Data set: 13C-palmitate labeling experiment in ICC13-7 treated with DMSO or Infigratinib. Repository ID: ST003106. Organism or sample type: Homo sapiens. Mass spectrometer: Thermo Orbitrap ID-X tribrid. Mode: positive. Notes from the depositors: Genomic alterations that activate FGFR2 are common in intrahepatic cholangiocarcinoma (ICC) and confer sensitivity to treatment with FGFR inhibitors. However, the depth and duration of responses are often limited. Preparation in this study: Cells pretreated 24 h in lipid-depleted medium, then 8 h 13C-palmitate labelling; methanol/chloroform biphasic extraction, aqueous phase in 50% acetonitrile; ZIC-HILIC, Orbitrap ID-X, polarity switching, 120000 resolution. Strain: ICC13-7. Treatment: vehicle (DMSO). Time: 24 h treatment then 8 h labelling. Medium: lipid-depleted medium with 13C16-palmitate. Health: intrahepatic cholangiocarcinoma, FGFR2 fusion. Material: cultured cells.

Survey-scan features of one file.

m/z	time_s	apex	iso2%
414.213	557	6.9e3	-
435.217	561	2.8e4	-
438.193	561	2.4e4	-
402.136	561	2.4e4	-
425.206	561	2.3e4	-
437.204	561	1.8e4	-
428.205	561	1.5e4	-
400.244	561	1.2e4	-
402.233	561	9.2e3	-
422.172	561	8.5e3	-
416.162	561	6.2e3	-
400.175	561	5.8e3	-
432.183	566	7.0e4	-
436.186	566	6.2e4	-
429.172	566	4.2e4	-
438.263	566	3.1e4	-
415.158	566	1.3e4	-
420.166	566	1.2e4	-
405.188	566	7.9e3	-
401.214	566	5.7e3	-
409.211	570	7.2e4	-
410.068	570	2.6e4	-
428.206	570	1.9e4	-
423.099	570	1.4e4	-
410.232	570	1.2e4	-
431.168	570	5.0e3	-
409.223	575	1.2e4	-
416.236	575	8.8e3	-
387.168	575	5.0e3	-
365.163	575	3.2e3	-
370.161	575	2.7e3	-
412.211	575	2.7e3	-
383.173	575	2.2e3	-
395.173	575	1.6e3	-
428.381	575	1.6e3	-
429.201	580	2.0e4	-
428.285	580	2.5e3	-
417.246	585	6.0e4	-
419.252	585	1.9e4	-
427.222	585	1.8e3	-
